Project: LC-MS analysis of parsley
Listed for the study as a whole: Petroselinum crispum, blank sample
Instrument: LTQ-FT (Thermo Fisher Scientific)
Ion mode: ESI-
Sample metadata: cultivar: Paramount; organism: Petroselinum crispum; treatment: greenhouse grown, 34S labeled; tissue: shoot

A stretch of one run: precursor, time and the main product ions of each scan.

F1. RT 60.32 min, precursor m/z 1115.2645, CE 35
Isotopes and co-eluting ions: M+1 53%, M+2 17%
m/z,rel. int. [%]
1028.1539,100
1027.2352,77
1071.9443,24
1070.9009,20
1030.0803,6
1026.5500,6
1029.1948,5
986.3116,4
985.3772,3
1097.7373,2
863.1440,1
864.1931,1

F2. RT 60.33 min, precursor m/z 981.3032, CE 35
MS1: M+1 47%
m/z,rel. int. [%]
937.3018,100
879.1685,52
715.1112,47
738.8121,47
628.9763,43
784.5638,36
487.0650,36
921.3922,35
963.6897,34
919.4984,32
853.4631,25
345.2203,24
290.9641,19
424.4891,19
876.7610,16
548.6333,15
672.7995,14
835.1876,14

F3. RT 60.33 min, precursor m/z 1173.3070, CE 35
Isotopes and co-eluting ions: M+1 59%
m/z,rel. int. [%]
1130.1368,100
1088.1726,3
966.1357,3
986.0933,2
1155.9299,2
1106.4148,2
761.1973,2
1043.3918,2
1000.0051,1
964.9686,1

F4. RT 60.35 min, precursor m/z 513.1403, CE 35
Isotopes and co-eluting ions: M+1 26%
m/z,rel. int. [%]
350.1198,100
470.0944,86
368.2573,64
410.3174,45
349.1904,45
492.0367,36
163.0696,31
308.0600,28
367.1826,26
164.0127,22
471.0822,9
409.6847,8
468.7120,7
495.4727,7
211.1531,7
272.2483,5
291.1434,4
307.0519,4

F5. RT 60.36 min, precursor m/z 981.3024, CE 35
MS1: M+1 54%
m/z,rel. int. [%]
962.9908,100
937.2847,88
805.5203,74
587.2115,55
945.2126,51
816.9945,50
461.3232,46
673.1493,38
509.2201,36
892.7460,28
833.6329,25
529.1869,24
605.4905,23
641.4783,22
546.2731,21
660.3845,21
939.1180,15
379.1785,10

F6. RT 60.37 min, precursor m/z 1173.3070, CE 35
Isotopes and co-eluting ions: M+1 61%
m/z,rel. int. [%]
1130.0637,100
1088.2861,4
470.3497,3
469.1851,3
1112.0803,2
1045.4834,2
1043.9785,2
762.0837,2
986.0701,2
761.0127,2
965.9808,1
553.9358,1
1130.6792,1
648.2244,1

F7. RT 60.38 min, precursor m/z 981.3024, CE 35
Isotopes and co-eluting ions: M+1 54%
m/z,rel. int. [%]
938.2478,100
655.1415,64
814.3273,54
545.3643,46
482.0090,44
470.1008,42
424.1794,39
941.6964,36
509.9141,35
443.1397,31
867.5338,30
588.1624,29
937.1519,28
829.9510,27
527.3884,27
644.0368,24
563.0201,22
425.4043,22

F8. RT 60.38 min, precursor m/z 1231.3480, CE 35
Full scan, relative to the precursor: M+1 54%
m/z,rel. int. [%]
717.2490,100
469.2278,80
761.1662,77
1067.1329,53
1087.2782,47
923.0345,38
1213.3971,28
1231.3328,21
1187.1783,18
779.2700,17
1159.7861,11
1069.3967,10
813.3992,9
1169.1149,8
599.3939,7
471.4269,6
965.3026,5
453.2157,5

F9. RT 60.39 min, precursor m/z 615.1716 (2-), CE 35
m/z,rel. int. [%]
469.2007,100
761.0633,45
471.2444,42
542.1540,34
717.1938,28
542.8946,27
571.1553,23
553.1846,22
470.4283,20
584.3981,20
427.2473,18
762.0290,17
564.1237,15
325.1628,14
291.1712,12
597.2920,12
451.0804,10
718.2820,9

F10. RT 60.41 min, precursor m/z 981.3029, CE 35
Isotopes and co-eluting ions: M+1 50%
m/z,rel. int. [%]
948.1594,100
937.6278,94
963.5485,90
819.2297,81
732.3311,64
780.3290,50
461.0948,48
642.4461,45
627.6133,39
964.1688,37
738.3303,34
835.6227,32
859.3983,32
560.0417,30
420.1150,30
895.2600,26
920.5424,25
486.2293,25

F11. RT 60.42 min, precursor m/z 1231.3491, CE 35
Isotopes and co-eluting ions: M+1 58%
m/z,rel. int. [%]
469.2390,100
717.3441,95
761.2462,68
1087.1865,61
1067.2224,52
1213.2737,47
922.9792,27
779.0461,21
1129.0900,17
1069.3036,17
616.9948,15
913.3578,11
1005.2764,10
1211.5417,8
965.3174,7
451.0479,7
821.1188,6
943.3335,6

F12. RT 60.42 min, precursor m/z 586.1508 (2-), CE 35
m/z,rel. int. [%]
564.2321,100
269.1324,3
545.1835,3
541.2335,3
513.3298,3
567.4094,2
542.3081,2
527.1856,1
253.1464,1
524.2914,1
543.2094,1

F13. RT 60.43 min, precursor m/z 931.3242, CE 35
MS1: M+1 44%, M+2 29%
m/z,rel. int. [%]
887.4413,100
899.5840,79
769.6497,60
764.9893,49
587.2935,43
913.2650,37
557.3188,34
545.0664,34
689.1015,29
799.1695,26
501.2478,25
618.0098,24
623.3936,24
815.6172,21
419.2816,17
499.1182,16
269.2325,16
800.4985,14

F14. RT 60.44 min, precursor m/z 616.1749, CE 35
m/z,rel. int. [%]
469.2392,100
542.6467,73
543.4888,63
470.2541,61
564.7667,42
472.2089,39
584.7159,37
572.3734,24
554.0521,22
471.1810,20
325.1313,17
585.3207,15
452.1516,11
597.3176,10
292.1971,10
291.1726,10
571.1910,10
428.1486,9

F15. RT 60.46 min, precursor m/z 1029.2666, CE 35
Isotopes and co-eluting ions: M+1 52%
m/z,rel. int. [%]
986.0825,100
985.2579,42
822.2526,4
1012.0627,2
944.2557,2
968.0959,2

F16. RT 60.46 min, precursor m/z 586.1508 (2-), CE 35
m/z,rel. int. [%]
564.1896,100
567.3066,6
541.3492,5
269.1192,4
545.2392,3
253.0782,3
513.1625,3
539.1883,2
543.2839,2
544.6312,2
568.2409,1
542.4481,1
525.5880,1
268.4023,1

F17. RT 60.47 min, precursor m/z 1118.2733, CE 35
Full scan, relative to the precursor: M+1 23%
m/z,rel. int. [%]
1030.2062,100
1029.1797,13
1027.9270,13
1073.9753,13
1073.2815,7
1032.1155,5
1099.8606,4
449.1550,4
1069.8608,4
988.2405,3
866.3267,2
682.2780,2
1081.1975,2
986.2267,1
939.7876,1
1002.2422,1
467.3901,1
1072.1248,1

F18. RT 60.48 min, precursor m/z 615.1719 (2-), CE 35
m/z,rel. int. [%]
469.2058,100
471.1494,37
761.0623,36
542.2161,30
553.2507,28
571.2695,27
597.3165,25
717.2173,24
542.8405,23
427.1865,22
470.3597,15
761.9815,15
325.1711,15
584.1187,13
525.1749,13
718.2886,12
564.4048,11
451.1283,11

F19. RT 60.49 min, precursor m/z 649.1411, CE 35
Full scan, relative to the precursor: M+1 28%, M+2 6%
m/z,rel. int. [%]
606.0220,100
632.4446,15
631.4443,15
588.2775,15
569.0814,9
628.9794,7
613.2610,6
255.1819,6
590.3334,6
603.1930,5
533.5980,5
604.2180,5
582.5118,5
589.4286,4
560.0375,4
405.3912,4
552.5007,4
219.0473,3

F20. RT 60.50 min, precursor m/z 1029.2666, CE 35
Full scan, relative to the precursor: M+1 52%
m/z,rel. int. [%]
986.2629,100
985.3020,29
944.2839,3
822.2083,2

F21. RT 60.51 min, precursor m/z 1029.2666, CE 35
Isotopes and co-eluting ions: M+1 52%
m/z,rel. int. [%]
987.2329,100
986.2610,11
945.2350,3
985.2734,2
1012.3552,1
1011.4950,1
932.9028,1

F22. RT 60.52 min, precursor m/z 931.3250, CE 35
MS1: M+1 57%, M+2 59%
m/z,rel. int. [%]
729.1896,100
811.6572,98
887.4746,96
413.1674,95
785.8818,75
885.3697,66
901.0327,62
843.5427,62
587.0518,60
397.3715,60
913.2256,57
695.3267,51
550.3012,51
766.4022,50
787.9201,49
698.4593,49
800.4199,43
583.5478,41

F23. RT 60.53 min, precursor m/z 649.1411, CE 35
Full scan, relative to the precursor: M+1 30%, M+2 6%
m/z,rel. int. [%]
606.2709,100
604.2342,15
605.6063,14
632.2423,13
419.3080,12
641.2659,12
631.1942,9
547.1446,7
553.9254,7
568.4227,6
517.3417,6
560.2661,5
487.3575,5
273.1270,5
510.5170,5
627.0831,5
613.3783,5
636.5596,4

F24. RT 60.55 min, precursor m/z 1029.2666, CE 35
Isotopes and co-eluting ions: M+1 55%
m/z,rel. int. [%]
987.3000,100
986.5743,48
985.1910,5
968.7100,3
1013.1604,2
945.4045,2
869.2700,2
942.8361,1
921.2804,1
796.1782,1

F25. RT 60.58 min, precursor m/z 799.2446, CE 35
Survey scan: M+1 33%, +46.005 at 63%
m/z,rel. int. [%]
631.0125,100
587.2623,92
563.2823,59
605.1962,26
755.3759,19
545.2989,9
757.2701,4
781.1144,4
631.6212,4
754.6578,3
546.2192,3
527.1591,2
593.4506,2
617.2050,2
784.4391,2
588.4316,2
299.2373,2
269.0617,2

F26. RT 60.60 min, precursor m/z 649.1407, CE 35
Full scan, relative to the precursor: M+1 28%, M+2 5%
m/z,rel. int. [%]
605.3041,100
631.2831,13
630.2969,11
604.2963,9
587.9244,8
612.4662,3
606.6418,3
616.1692,2
626.7152,2
602.5251,2
577.1575,2
617.2054,2
437.1146,1
586.4397,1
613.1686,1
568.2534,1
543.1454,1
516.2188,1

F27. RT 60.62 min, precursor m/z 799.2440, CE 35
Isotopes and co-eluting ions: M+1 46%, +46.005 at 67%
m/z,rel. int. [%]
631.0547,100
587.2719,94
563.2114,54
605.2205,24
755.2883,17
545.1713,4
604.4857,2
588.7540,2
527.2322,1
607.5350,1
776.9094,1
747.1176,1
582.8660,1
619.3296,1
564.4683,1
546.3046,1

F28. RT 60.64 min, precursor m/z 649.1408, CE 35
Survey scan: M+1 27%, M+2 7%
m/z,rel. int. [%]
605.3046,100
630.1812,9
604.2700,8
631.4325,7
589.3298,4
616.4113,4
639.8126,3
471.1266,3
486.2806,3
476.6685,3
586.0662,2
627.1752,2
487.4328,2
588.3083,2
613.2764,2
611.1807,2
595.2322,2
575.1994,2

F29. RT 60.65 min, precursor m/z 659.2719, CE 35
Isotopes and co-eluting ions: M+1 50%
m/z,rel. int. [%]
536.1861,100
627.3364,76
524.2199,10
641.2134,10
355.1721,9
504.2426,8
523.2957,5
583.1635,3
597.1614,3
291.1829,3
609.1834,3
491.1586,2
615.8343,2
406.2369,2
614.9459,2
612.9521,2
464.3046,2
585.4319,2

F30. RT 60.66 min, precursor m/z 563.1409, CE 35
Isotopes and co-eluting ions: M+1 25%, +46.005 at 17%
m/z,rel. int. [%]
269.1492,100
431.2291,18
443.1697,4
311.0822,2
413.2334,2
544.4499,1
